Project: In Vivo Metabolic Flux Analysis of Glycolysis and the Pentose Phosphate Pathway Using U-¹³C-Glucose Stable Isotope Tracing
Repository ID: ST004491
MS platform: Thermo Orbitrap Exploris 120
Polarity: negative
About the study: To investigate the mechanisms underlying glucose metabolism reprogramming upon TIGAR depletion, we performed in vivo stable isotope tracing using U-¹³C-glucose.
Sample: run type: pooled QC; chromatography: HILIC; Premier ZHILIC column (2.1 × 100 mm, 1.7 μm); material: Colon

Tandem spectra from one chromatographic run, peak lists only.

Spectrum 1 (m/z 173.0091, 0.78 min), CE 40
"59.0137","3"
"93.0348","10"
"96.9986","3"
"154.9475","100"

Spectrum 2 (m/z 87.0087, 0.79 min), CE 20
"79.1575","30"
"87.0090","100"

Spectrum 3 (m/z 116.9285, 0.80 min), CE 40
"66.0097","3"
"90.0097","14"
"99.9264","2"
"100.9259","100"
"116.9285","2"

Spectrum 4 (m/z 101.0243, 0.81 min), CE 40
"100.9261","23"
"100.9339","21"
"100.9461","74"
"101.0247","7"
"101.0608","100"

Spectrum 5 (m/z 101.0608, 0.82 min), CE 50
"100.9259","23"
"100.9336","19"
"100.9461","100"
"101.0607","85"

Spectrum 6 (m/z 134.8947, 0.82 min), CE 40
"66.0098","5"
"92.0266","1"
"93.0209","3"
"93.0348","1"
"99.9261","5"
"108.0316","3"
"120.0219","1"
"134.8949","100"

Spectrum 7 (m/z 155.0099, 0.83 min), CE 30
"96.9600","100"
"98.0010","34"
"127.9991","16"

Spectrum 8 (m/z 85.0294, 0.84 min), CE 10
"57.9933","15"
"85.0296","100"

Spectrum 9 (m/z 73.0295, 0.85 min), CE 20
"59.7085","100"

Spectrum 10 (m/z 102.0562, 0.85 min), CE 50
"53.0632","100"
"63.9797","81"
"69.0255","80"
"75.0672","77"
"84.0221","74"
"87.8950","95"
"91.0172","91"
"94.8804","91"
"98.8745","87"

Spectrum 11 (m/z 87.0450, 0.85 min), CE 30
"52.3181","25"
"65.5780","27"
"82.6970","20"
"87.0454","100"

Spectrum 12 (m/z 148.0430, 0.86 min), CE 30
"105.0008","77"
"106.9811","100"
"144.8741","66"

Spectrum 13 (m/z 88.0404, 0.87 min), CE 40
"52.3342","6"
"88.0404","100"

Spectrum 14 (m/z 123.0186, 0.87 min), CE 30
"50.9149","41"
"53.4085","39"
"55.5219","54"
"79.9573","100"

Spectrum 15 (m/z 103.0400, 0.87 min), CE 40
"62.8146","100"

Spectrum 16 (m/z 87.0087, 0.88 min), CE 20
"77.6122","100"

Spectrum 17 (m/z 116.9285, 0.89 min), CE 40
"66.0098","3"
"68.6437","2"
"90.0098","15"
"95.7045","2"
"100.9260","100"

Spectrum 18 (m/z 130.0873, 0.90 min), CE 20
"120.0455","5"
"130.0874","100"

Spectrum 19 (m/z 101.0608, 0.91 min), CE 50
"97.0933","3"
"101.0607","100"

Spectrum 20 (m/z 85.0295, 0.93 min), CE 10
"84.9509","3"
"84.9908","24"
"85.0044","100"
"85.0296","26"

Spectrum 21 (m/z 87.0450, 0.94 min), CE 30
"51.1718","24"
"66.5314","23"
"87.0453","100"

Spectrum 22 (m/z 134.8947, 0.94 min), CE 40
"66.0098","5"
"92.0267","1"
"93.0208","2"
"93.0343","2"
"99.9258","4"
"108.0316","3"
"120.0220","1"
"134.8947","100"

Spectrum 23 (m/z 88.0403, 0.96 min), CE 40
"78.4953","7"
"88.0405","100"

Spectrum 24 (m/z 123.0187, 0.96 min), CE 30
"67.4296","20"
"70.4192","20"
"70.4644","21"
"77.5364","22"
"79.9574","100"
"117.9155","22"

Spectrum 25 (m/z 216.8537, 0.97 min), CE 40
"59.0138","59"
"61.9882","2"
"99.9260","5"
"116.9285","74"
"159.9519","1"
"174.9929","15"
"193.8597","2"
"199.8269","3"
"199.8511","100"
"201.0713","16"
"202.0788","56"
"203.0867","49"
"216.8538","66"

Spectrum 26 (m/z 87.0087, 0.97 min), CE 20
"69.2964","35"
"71.6300","33"
"87.0089","100"

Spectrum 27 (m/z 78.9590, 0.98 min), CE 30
"52.8847","27"
"74.1971","31"
"77.4261","24"
"78.9592","100"

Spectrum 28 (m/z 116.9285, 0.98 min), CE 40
"66.0098","2"
"90.0099","13"
"100.9259","100"
"116.9286","2"

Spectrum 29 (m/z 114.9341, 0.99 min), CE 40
"84.9388","2"
"86.9544","1"
"97.9314","22"
"99.9257","2"
"114.9341","100"

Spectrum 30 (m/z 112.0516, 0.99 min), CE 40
"51.4697","18"
"52.0556","17"
"63.8002","17"
"67.7432","17"
"89.1574","18"
"97.9314","100"

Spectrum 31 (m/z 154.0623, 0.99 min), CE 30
"88.0124","69"
"112.0510","73"
"154.0632","100"

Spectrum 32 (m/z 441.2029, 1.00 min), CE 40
"85.9059","2"
"96.9605","2"
"196.1110","2"
"201.0723","13"
"202.0788","48"
"203.0866","41"
"254.1545","8"
"266.9308","2"
"294.1491","5"
"348.1966","5"
"384.1339","2"
"421.9671","2"
"441.2022","100"

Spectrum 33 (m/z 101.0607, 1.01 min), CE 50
"59.0137","8"
"101.0608","100"

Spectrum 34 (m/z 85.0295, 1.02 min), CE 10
"65.0543","8"
"85.0295","100"

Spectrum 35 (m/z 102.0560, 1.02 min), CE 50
"54.9608","81"
"82.7648","76"
"87.8049","100"
"99.0547","71"
"102.0560","90"

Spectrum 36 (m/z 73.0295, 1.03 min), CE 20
"69.4128","100"

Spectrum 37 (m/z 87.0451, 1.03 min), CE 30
"87.0034","100"
"87.0452","18"

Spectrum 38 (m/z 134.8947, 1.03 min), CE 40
"66.0098","4"
"92.0267","1"
"93.0208","2"
"93.0346","2"
"99.9259","4"
"108.0317","2"
"120.0219","1"
"134.8948","100"

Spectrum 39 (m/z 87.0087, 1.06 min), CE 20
"77.5644","100"

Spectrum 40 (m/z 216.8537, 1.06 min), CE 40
"59.0139","92"
"61.9884","5"
"99.9258","7"
"116.9287","84"
"174.9926","23"
"199.8513","100"
"201.0711","14"
"202.0788","66"
"203.0870","55"
"216.8542","72"

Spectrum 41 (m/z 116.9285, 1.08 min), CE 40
"66.0098","5"
"79.0394","2"
"90.0098","17"
"100.9260","100"

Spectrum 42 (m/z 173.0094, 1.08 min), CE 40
"76.9703","6"
"93.0349","2"
"127.1129","3"
"139.9681","2"
"154.9474","100"

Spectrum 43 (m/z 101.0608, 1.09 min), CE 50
"61.9708","7"
"92.1281","8"
"101.0609","100"

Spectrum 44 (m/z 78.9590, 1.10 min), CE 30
"58.5055","56"
"78.9591","100"

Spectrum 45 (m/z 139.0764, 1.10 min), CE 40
"139.0403","1"
"139.0481","1"
"139.0764","100"
"139.1044","1"
"139.1207","1"

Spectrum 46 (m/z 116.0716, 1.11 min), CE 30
"62.9792","9"
"99.9259","100"
"116.0716","59"

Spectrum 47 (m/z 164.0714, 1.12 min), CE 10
"75.8780","80"
"164.0727","100"

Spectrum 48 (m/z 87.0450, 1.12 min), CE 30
"50.4837","18"
"76.2081","15"
"87.0451","100"

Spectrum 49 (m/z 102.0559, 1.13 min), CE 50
"71.4933","86"
"84.8397","100"
"102.0562","97"

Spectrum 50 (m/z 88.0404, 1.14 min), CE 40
"88.0122","7"
"88.0404","100"

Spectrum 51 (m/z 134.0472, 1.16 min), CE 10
"107.0365","1"
"134.0474","100"

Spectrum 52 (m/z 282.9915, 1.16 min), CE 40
"99.9261","2"
"100.9339","8"
"116.9288","100"
"148.9704","3"
"192.9601","4"
"192.9968","3"
"201.0729","5"
"202.0788","18"
"203.0870","16"
"220.9916","2"
"236.9869","3"
"264.9816","15"
"282.9926","8"

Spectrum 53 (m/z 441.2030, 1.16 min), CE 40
"84.0266","2"
"94.0433","2"
"201.0719","13"
"202.0788","44"
"203.0873","43"
"254.1557","10"
"264.8257","2"
"278.1199","2"
"294.1496","4"
"348.2001","2"
"365.1324","2"
"384.1349","2"
"441.2031","100"

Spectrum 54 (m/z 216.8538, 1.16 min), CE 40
"59.0138","90"
"99.9261","5"
"102.0684","2"
"116.9285","77"
"132.9814","3"
"136.1207","2"
"174.9928","23"
"175.0108","3"
"199.8509","100"
"201.0712","15"
"202.0788","49"
"203.0863","48"
"216.8535","63"

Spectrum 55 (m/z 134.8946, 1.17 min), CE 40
"66.0098","6"
"92.0260","2"
"93.0208","4"
"93.0287","1"
"93.0353","2"
"99.9257","4"
"107.0362","2"
"108.0319","5"
"108.0399","5"
"120.0217","1"
"134.8947","100"

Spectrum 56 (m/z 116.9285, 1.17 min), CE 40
"66.0098","5"
"90.0099","15"
"99.9257","2"
"100.9261","100"
"116.9285","2"

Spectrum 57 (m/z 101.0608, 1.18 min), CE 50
"55.0190","11"
"69.0127","3"
"101.0609","100"

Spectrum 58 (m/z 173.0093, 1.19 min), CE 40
"74.0248","6"
"76.9702","3"
"154.9476","100"

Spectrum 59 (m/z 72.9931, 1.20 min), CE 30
"73.0295","100"

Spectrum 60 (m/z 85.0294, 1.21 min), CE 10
"81.9539","9"
"85.0295","100"

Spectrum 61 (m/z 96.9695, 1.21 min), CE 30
"52.0615","32"
"73.9952","31"
"78.9593","100"
"96.9694","67"

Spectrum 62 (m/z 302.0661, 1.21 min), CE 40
"131.1678","4"
"134.0477","7"
"182.1547","3"
"201.0707","35"
"202.0788","97"
"203.0869","100"

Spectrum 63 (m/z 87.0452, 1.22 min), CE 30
"71.8786","26"
"87.0454","100"

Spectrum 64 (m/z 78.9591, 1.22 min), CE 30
"54.4064","40"
"78.9593","100"

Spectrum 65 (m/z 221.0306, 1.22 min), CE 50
"59.0140","4"
"79.9578","7"
"80.9650","4"
"102.9595","3"
"178.9834","8"
"201.0717","34"
"202.0788","100"
"203.0867","92"

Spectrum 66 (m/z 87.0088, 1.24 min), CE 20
"51.7249","9"
"55.1549","9"
"74.6704","9"
"87.0091","100"

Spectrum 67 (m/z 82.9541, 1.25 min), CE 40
"66.9594","2"
"82.9542","100"

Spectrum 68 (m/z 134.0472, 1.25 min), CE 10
"107.0364","1"
"134.0474","100"

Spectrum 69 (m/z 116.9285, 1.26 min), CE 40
"66.0098","3"
"90.0097","12"
"97.8759","1"
"100.9259","100"
"116.9286","3"

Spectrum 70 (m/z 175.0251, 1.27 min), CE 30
"59.0139","32"
"130.9649","54"
"156.9446","100"

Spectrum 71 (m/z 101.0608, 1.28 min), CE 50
"91.8775","7"
"101.0607","100"

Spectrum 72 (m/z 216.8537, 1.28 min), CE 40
"59.0139","76"
"61.9885","3"
"99.9259","4"
"116.9286","85"
"132.9814","2"
"174.9928","23"
"199.8512","100"
"201.0716","15"
"202.0788","50"
"203.0867","49"
"209.2307","1"
"216.8540","69"

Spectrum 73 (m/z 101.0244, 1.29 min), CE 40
"55.0191","100"

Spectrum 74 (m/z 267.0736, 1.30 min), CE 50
"96.9600","4"
"98.9563","11"
"134.0478","7"
"201.0720","36"
"202.0577","4"
"202.0788","100"
"203.0868","97"

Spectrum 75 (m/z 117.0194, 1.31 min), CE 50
"99.9259","100"

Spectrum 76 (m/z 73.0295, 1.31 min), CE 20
"51.3290","81"
"53.4903","100"
"64.9015","83"

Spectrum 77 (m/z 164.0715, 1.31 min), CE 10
"154.8208","36"
"164.0719","100"

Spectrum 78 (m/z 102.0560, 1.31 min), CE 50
"57.0742","84"
"58.9187","81"
"61.9333","85"
"69.9048","74"
"76.8954","90"
"76.9157","83"
"84.9070","86"
"86.9279","96"
"88.9800","83"
"91.9678","93"
"91.9747","100"
"97.0484","89"
"99.8615","84"

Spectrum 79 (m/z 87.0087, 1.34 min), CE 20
"51.0282","14"
"87.0091","100"

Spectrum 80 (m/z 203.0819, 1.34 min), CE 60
"50.9082","8"
"59.0139","100"
"88.1244","10"
"200.1500","10"
"201.0718","77"

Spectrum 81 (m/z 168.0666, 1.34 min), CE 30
"79.7646","92"
"120.8219","100"

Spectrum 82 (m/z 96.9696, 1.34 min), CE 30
"78.9591","100"
"96.9694","83"

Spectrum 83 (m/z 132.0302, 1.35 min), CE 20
"64.3765","53"
"70.1630","57"
"73.0218","54"
"132.0321","100"

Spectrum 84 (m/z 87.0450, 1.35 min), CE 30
"87.0033","100"
"87.0087","13"
"87.0449","19"

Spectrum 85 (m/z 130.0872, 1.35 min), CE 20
"74.9042","5"
"100.9337","10"
"130.0872","100"

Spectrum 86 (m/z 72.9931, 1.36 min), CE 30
"51.4882","99"
"72.9932","100"

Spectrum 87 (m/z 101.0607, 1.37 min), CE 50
"99.9256","6"
"100.9258","53"
"100.9460","100"
"100.9612","14"
"101.0608","64"

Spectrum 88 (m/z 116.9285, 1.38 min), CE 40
"90.0096","4"
"100.9259","100"
"116.9283","2"

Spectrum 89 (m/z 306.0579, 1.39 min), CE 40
"61.9884","54"
"201.0715","30"
"202.0556","3"
"202.0788","100"
"203.0867","93"

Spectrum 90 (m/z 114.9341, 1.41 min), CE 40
"84.9387","1"
"97.9313","23"
"99.9255","1"
"114.9340","100"

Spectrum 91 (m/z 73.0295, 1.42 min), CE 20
"67.0248","100"
